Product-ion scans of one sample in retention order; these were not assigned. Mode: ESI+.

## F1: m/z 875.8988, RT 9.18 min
70-100%: 425.4451 / 451.4590
30-70%: 426.4447 / 452.4625
10-30%: 447.4289 / 448.4268
0-10%: 186.2212 / 240.2704 / 268.2985 / 427.4547 / 453.4675

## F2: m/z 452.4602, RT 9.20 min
70-100%: 268.2980
30-70%: 158.1867 / 452.4640
10-30%: 159.1891 / 184.1995 / 212.2339 / 269.2984
0-10%: 97.0923 / 98.1005 / 134.9991 / 186.2191 / 240.2639

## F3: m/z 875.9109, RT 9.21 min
70-100%: 425.4424 / 451.4608
30-70%: 447.4303 / 448.4328
10-30%: 426.4529 / 449.4297 / 452.4652
0-10%: 134.9831 / 135.0006 / 146.9795 / 156.9758 / 158.1900 / 176.0524 / 216.9210 / 226.9541 / 263.2343 / 268.2845 / 269.3031 / 315.0009 / 397.3986 / 427.4547 / 452.4331 / 453.4785 / 622.4901 / 625.5532 / 749.5266 / 808.5916 / 810.4800

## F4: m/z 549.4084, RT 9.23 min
70-100%: 549.4160
30-70%: 134.9830 / 135.0018 / 142.9319 / 155.1471 / 212.9998 / 266.2794 / 355.2845 / 377.2687 / 383.3135 / 405.2945 / 491.5323
10-30%: 162.0519 / 184.8839 / 186.8817 / 356.2872 / 384.3116 / 490.5508

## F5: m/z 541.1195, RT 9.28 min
70-100%: 541.1221
10-30%: 134.9993
0-10%: 102.1139 / 107.9569 / 167.0501 / 170.0445 / 176.0675 / 200.9534 / 242.0977 / 255.1695 / 255.1965 / 256.2595 / 270.9758 / 282.2785 / 283.2616 / 299.0610 / 300.0611 / 301.0579 / 302.0343 / 311.2918 / 347.9446 / 347.9804 / 425.4465 / 499.3879 / 539.4470

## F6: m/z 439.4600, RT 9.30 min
70-100%: 439.4574
30-70%: 186.2195 / 228.2666
10-30%: 200.2328 / 214.2469
0-10%: 134.9978 / 172.2022 / 175.0213 / 186.1687 / 187.2232 / 229.2263 / 229.2609 / 242.2940 / 256.2805 / 256.3023 / 257.2672 / 258.2611 / 437.1944 / 437.2195

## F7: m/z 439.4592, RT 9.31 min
70-100%: 439.4595
30-70%: 228.2667
10-30%: 134.9952 / 158.1808 / 186.2194
0-10%: 159.1754 / 172.2059 / 186.1878 / 200.2299 / 201.1915 / 214.2024 / 214.2517 / 228.2200 / 229.2294 / 229.2605 / 242.2773 / 242.8500 / 256.3018 / 270.2874 / 271.2572 / 437.1758 / 437.1994

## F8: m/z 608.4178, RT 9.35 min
70-100%: 608.4191
10-30%: 134.9977 / 569.3909
0-10%: 200.8993 / 200.9462 / 202.9847 / 239.0908 / 270.9680 / 294.2045 / 457.2536 / 458.2347 / 569.3369 / 570.3745 / 570.4113 / 606.6618

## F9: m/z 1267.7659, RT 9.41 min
70-100%: 1199.7656 / 1200.7765
10-30%: 1199.6173 / 1201.7759 / 1202.8063
0-10%: 1199.4498 / 1199.5048 / 1200.5128 / 1202.6543 / 1202.7207

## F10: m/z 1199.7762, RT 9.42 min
70-100%: 1199.7782
0-10%: 220.1462 / 296.8907 / 563.2289 / 619.3011 / 675.3499 / 676.3697 / 731.2621 / 731.4729 / 732.3074 / 1171.6011 / 1196.7515 / 1197.6761 / 1197.7330

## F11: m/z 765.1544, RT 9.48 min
70-100%: 765.1547
0-10%: 134.9998 / 158.9621 / 223.0628 / 224.0649 / 225.0389 / 226.9506 / 227.0357 / 270.9793 / 285.9865 / 287.0028 / 299.0600 / 300.0516 / 301.0643 / 304.0141 / 355.0314 / 355.0729 / 356.0627 / 356.9891 / 357.0524 / 358.0651 / 359.0288 / 371.1200 / 372.0947 / 373.0903 / 374.0788 / 375.0826 / 626.5018

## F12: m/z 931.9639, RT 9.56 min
70-100%: 453.4738 / 479.4900
30-70%: 454.4783 / 480.4936
10-30%: 475.4566
0-10%: 186.2188 / 268.2972 / 455.4820 / 476.4591 / 481.4995

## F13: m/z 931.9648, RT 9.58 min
70-100%: 453.4749 / 479.4908
30-70%: 454.4790 / 480.4958
0-10%: 186.2182 / 268.2980 / 455.4822 / 475.4605 / 481.4974

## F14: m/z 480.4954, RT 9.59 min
70-100%: 268.2968
30-70%: 186.2185 / 480.4949
10-30%: 187.2209 / 269.2992

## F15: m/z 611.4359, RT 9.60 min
70-100%: 475.4571
30-70%: 135.0003 / 476.4675
10-30%: 158.9611 / 200.9491 / 270.9657
0-10%: 133.9859 / 184.8819 / 213.0115 / 243.2912 / 271.9771 / 304.9682 / 429.2584 / 453.4609 / 475.3002 / 476.3970 / 609.4426

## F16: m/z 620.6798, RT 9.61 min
70-100%: 620.6783
10-30%: 540.0007
0-10%: 130.1524 / 134.9687 / 134.9985 / 185.9528 / 211.2224 / 226.9497 / 239.2448 / 260.9458 / 310.9001 / 350.8046 / 353.9526 / 393.9695 / 396.3293 / 415.9756 / 455.9714 / 457.9979 / 475.4525 / 475.9072 / 475.9698 / 475.9993 / 477.9727 / 477.9934 / 541.0167 / 557.9688 / 558.0204 / 618.5229

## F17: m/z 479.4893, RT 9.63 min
70-100%: 268.2966 / 479.4894
30-70%: 186.2177
10-30%: 269.3003
0-10%: 187.2193

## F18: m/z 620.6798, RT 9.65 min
70-100%: 620.6799
10-30%: 540.0099
0-10%: 107.0778 / 135.0044 / 138.0944 / 158.9603 / 202.9762 / 211.2076 / 212.2078 / 241.1399 / 258.9280 / 270.9856 / 274.9199 / 311.2872 / 315.0008 / 331.9481 / 393.9497 / 394.9735 / 413.9806 / 415.9803 / 455.9489 / 455.9898 / 475.9935 / 477.9963 / 553.4257 / 558.0096 / 559.0170 / 618.5928

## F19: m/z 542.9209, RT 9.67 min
70-100%: 134.9984
30-70%: 270.9763 / 475.4568
10-30%: 200.9502 / 226.9471 / 270.9512 / 453.4632 / 540.5200 / 540.5512
0-10%: 136.0039 / 158.9413 / 256.2340 / 265.2686 / 283.2704 / 311.2917 / 475.3314 / 475.4028 / 476.4792 / 477.4355 / 541.1145

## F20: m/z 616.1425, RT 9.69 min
70-100%: 616.1395
10-30%: 135.0009 / 167.0528 / 169.0500 / 239.0923 / 240.0938 / 241.0906 / 287.0119 / 301.0558 / 356.0700 / 357.0686 / 358.0646 / 359.0595
0-10%: 225.0441 / 242.0900 / 285.0087 / 286.0085 / 288.0128 / 299.0602 / 300.0605 / 302.0561 / 303.0593 / 305.0218 / 346.9702 / 355.0689 / 420.9936 / 421.9870 / 422.9872

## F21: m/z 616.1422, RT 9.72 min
70-100%: 616.1393
30-70%: 239.0921 / 357.0628
10-30%: 134.9964 / 167.0504 / 168.0491 / 240.0952 / 241.0826 / 285.0083 / 286.0060 / 287.0038 / 288.0062 / 301.0602 / 302.0461 / 355.0765 / 358.0594 / 359.0682 / 375.0874 / 419.0339 / 613.4761
0-10%: 169.0484 / 299.0521 / 300.0678 / 304.0237 / 356.0721 / 420.9929 / 421.9900 / 614.4592

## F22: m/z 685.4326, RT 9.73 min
70-100%: 685.4332
0-10%: 683.5303

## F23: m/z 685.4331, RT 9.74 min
70-100%: 685.4329

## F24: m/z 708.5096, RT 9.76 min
70-100%: 495.2677 / 551.3232 / 607.3862
30-70%: 496.2759 / 552.3322 / 608.3887 / 663.4518
10-30%: 200.9538 / 439.1738 / 439.2043 / 496.2213 / 607.3219 / 664.4532
0-10%: 184.0665 / 223.0648 / 339.1839 / 440.1980 / 551.2064 / 553.3354 / 607.1597 / 609.3931 / 665.4642

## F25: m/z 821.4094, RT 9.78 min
70-100%: 685.4329
30-70%: 686.4335
10-30%: 687.4377

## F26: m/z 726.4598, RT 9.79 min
70-100%: 685.4324
30-70%: 686.4352
10-30%: 687.4395

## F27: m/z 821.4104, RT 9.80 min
70-100%: 685.4341
30-70%: 686.4344
10-30%: 687.4376

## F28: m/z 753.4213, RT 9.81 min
70-100%: 685.4319
30-70%: 686.4357
10-30%: 687.4402
0-10%: 495.2640 / 496.2620 / 551.3142 / 607.3868 / 608.4026 / 685.2252 / 685.3204

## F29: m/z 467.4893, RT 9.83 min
70-100%: 467.4896
30-70%: 186.2141 / 256.2933
10-30%: 134.9998
0-10%: 187.2162 / 200.1980 / 200.2257 / 214.2475 / 228.2640 / 242.2631 / 242.2862 / 243.2804 / 257.2818 / 257.2993 / 332.9615

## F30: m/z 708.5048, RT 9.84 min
70-100%: 495.2625 / 607.3876
30-70%: 496.2676 / 551.3206 / 552.3195 / 608.3943 / 663.4495
10-30%: 439.1986 / 607.3252 / 664.4409
0-10%: 135.0004 / 184.8861 / 200.9559 / 245.0857 / 437.2940 / 440.2089 / 495.0793 / 495.1558 / 496.1957 / 497.2697 / 551.1573 / 551.2009 / 552.2724 / 553.3198 / 607.4638 / 609.4026 / 641.5052 / 665.4654

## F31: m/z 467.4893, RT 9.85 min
70-100%: 467.4903
30-70%: 186.2172
10-30%: 134.9952 / 256.2965
0-10%: 200.2286 / 214.2408 / 226.1522 / 228.2683 / 242.2839 / 256.2583 / 257.2448 / 257.3038

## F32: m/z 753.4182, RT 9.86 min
70-100%: 685.4316
30-70%: 686.4342
10-30%: 551.3206 / 552.3197 / 687.4210 / 687.4526
0-10%: 134.9945 / 216.9190 / 226.9482 / 244.9680 / 247.2105 / 270.9735 / 359.0144 / 495.2226 / 495.2712 / 607.3615 / 608.3937 / 615.4788 / 663.4235 / 664.4549 / 685.2813 / 687.5861 / 751.5708

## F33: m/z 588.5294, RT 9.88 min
70-100%: 588.5268
10-30%: 134.9974
0-10%: 136.0034 / 176.0554 / 184.8784 / 216.9064 / 226.9505 / 247.0138 / 256.9132 / 270.9648 / 270.9927 / 315.0079 / 586.5789

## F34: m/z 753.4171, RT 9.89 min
70-100%: 685.4382
30-70%: 686.4426
10-30%: 134.9997 / 226.9519 / 495.2692 / 551.3176 / 663.4528 / 685.3592
0-10%: 300.0984 / 315.0076 / 324.8913 / 340.8894 / 495.1930 / 496.2735 / 571.4330 / 592.3301 / 607.3578 / 608.3812 / 614.5282 / 615.4830 / 664.4277 / 685.2273 / 686.3301 / 687.4265 / 687.5507 / 751.3033

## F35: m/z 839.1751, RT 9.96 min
70-100%: 839.1769
10-30%: 226.9480 / 355.0620 / 357.0642
0-10%: 134.9954 / 158.9649 / 167.0523 / 223.0560 / 224.0668 / 225.0421 / 227.9532 / 270.9815 / 299.0613 / 301.0588 / 315.0002 / 356.0263 / 356.0668 / 358.0787 / 359.0276 / 360.9988 / 361.0225 / 362.9198 / 371.1003 / 373.0723 / 373.1091 / 430.0919 / 557.2507 / 558.2548

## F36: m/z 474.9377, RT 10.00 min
70-100%: 134.9980
10-30%: 136.0017 / 158.9619 / 270.9703
0-10%: 200.9307 / 200.9505 / 226.9455

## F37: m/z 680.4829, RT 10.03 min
70-100%: 134.9980 / 270.9768 / 495.2690 / 551.3279 / 607.3876
30-70%: 439.2099 / 496.2687 / 608.3925
10-30%: 161.0161 / 193.0349 / 202.9896 / 216.9228 / 226.9533 / 314.1932 / 413.2622 / 495.1833 / 497.2629 / 531.7510 / 551.2061 / 552.2791 / 552.3222 / 552.3569 / 663.4037 / 664.4619
0-10%: 439.1425 / 552.2008 / 608.3206 / 665.4583

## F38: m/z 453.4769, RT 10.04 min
70-100%: 453.4793
10-30%: 186.2145 / 214.2484 / 242.2794 / 284.2905
0-10%: 102.0846 / 117.0038 / 132.9749 / 134.9966 / 136.0025 / 184.8840 / 187.2223 / 200.1967 / 228.2117 / 228.2317 / 240.1061 / 242.2182 / 243.2497 / 243.2864 / 256.2278 / 256.2575 / 285.2909

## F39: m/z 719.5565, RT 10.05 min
70-100%: 437.2965
30-70%: 719.5511
10-30%: 135.0003 / 244.9778 / 314.9925 / 438.2961
0-10%: 134.0130 / 200.9584 / 270.9759 / 335.2313 / 362.9252 / 437.2016 / 439.3132 / 495.2746 / 551.3262 / 607.3890

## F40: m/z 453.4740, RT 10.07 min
70-100%: 453.4762
30-70%: 186.2167
10-30%: 134.9966 / 214.2421 / 242.2820 / 284.2934
0-10%: 166.1516 / 186.1226 / 228.2202 / 243.2909 / 256.2662 / 257.2659 / 284.2181 / 285.1971 / 285.2921

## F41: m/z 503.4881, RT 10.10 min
70-100%: 503.4862
10-30%: 268.2960
0-10%: 134.9995 / 162.0334 / 162.9936 / 214.2464 / 266.2726 / 297.9988 / 299.1290 / 501.3200 / 501.4714

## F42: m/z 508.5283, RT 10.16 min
70-100%: 268.2973
30-70%: 214.2510 / 269.3020 / 508.5255
10-30%: 215.2526

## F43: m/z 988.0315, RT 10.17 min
70-100%: 481.5076 / 507.5233
10-30%: 482.5102 / 503.4870 / 508.5291
0-10%: 214.2533 / 226.9479 / 268.3022 / 483.5141 / 504.4986 / 507.4301 / 509.5249

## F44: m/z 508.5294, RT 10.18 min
70-100%: 214.2507 / 268.2966
30-70%: 508.5296
10-30%: 215.2514 / 269.3011
0-10%: 505.4958

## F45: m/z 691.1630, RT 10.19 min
70-100%: 689.1611
30-70%: 691.1589
0-10%: 361.0280

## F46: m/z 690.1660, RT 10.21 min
70-100%: 690.1668
10-30%: 167.0544 / 225.0445 / 239.0927 / 240.0935 / 241.0926 / 359.0318 / 360.0267 / 361.0210 / 362.0293 / 431.0875
0-10%: 134.9945 / 168.0535 / 216.9202 / 226.0404 / 226.9534 / 227.0367 / 299.0562 / 300.0582 / 355.0668 / 357.0687 / 363.0272 / 430.0941 / 432.0921 / 618.5111 / 686.4332 / 687.4093 / 687.4451

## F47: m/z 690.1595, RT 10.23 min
70-100%: 690.1633
30-70%: 361.0232
10-30%: 135.0003 / 167.0501 / 225.0426 / 227.0443 / 239.0951 / 240.0955 / 241.0925 / 357.0679 / 359.0300 / 360.0236 / 362.0204 / 686.4423 / 687.4472
0-10%: 223.0658 / 226.0410 / 287.0053 / 299.0603 / 300.0699 / 301.0550 / 356.0661 / 358.0649 / 360.9500 / 363.0265 / 430.0867 / 432.0661 / 687.5737

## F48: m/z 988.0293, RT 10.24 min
70-100%: 481.5079 / 507.5243
30-70%: 482.5070 / 508.5278
10-30%: 226.9499
0-10%: 158.9623 / 214.2587 / 216.9248 / 268.2963 / 269.3029 / 270.9814 / 482.4480 / 483.5177 / 503.5035 / 509.5300

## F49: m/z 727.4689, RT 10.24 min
70-100%: 685.4351
30-70%: 686.4418
10-30%: 134.9994 / 158.9594 / 226.9483 / 591.4873
0-10%: 136.0027 / 216.9310 / 270.9727 / 359.0239 / 360.0190 / 373.1642 / 592.4860 / 687.4191 / 725.5828

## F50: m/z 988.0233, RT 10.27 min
70-100%: 481.5084 / 507.5243
30-70%: 482.5061
10-30%: 158.9592 / 226.9482 / 507.4262 / 508.5028 / 508.5333
0-10%: 134.9615 / 134.9952 / 175.0389 / 186.2318 / 189.0465 / 214.2497 / 268.2944 / 294.9410 / 315.0025 / 325.2019 / 421.8943 / 464.9138 / 468.9685 / 480.8577 / 481.4106 / 483.5072 / 503.4960 / 509.4745 / 529.4934

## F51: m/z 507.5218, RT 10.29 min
70-100%: 268.2960 / 507.5202
30-70%: 214.2480
10-30%: 269.2972
0-10%: 215.2538 / 257.2555

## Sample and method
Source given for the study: animalia
MS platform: maXis
Preparation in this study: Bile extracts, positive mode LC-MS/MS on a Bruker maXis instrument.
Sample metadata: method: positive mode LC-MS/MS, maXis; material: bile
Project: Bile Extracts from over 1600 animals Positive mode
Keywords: Bile Acids, Animals, Bile Salts
MassIVE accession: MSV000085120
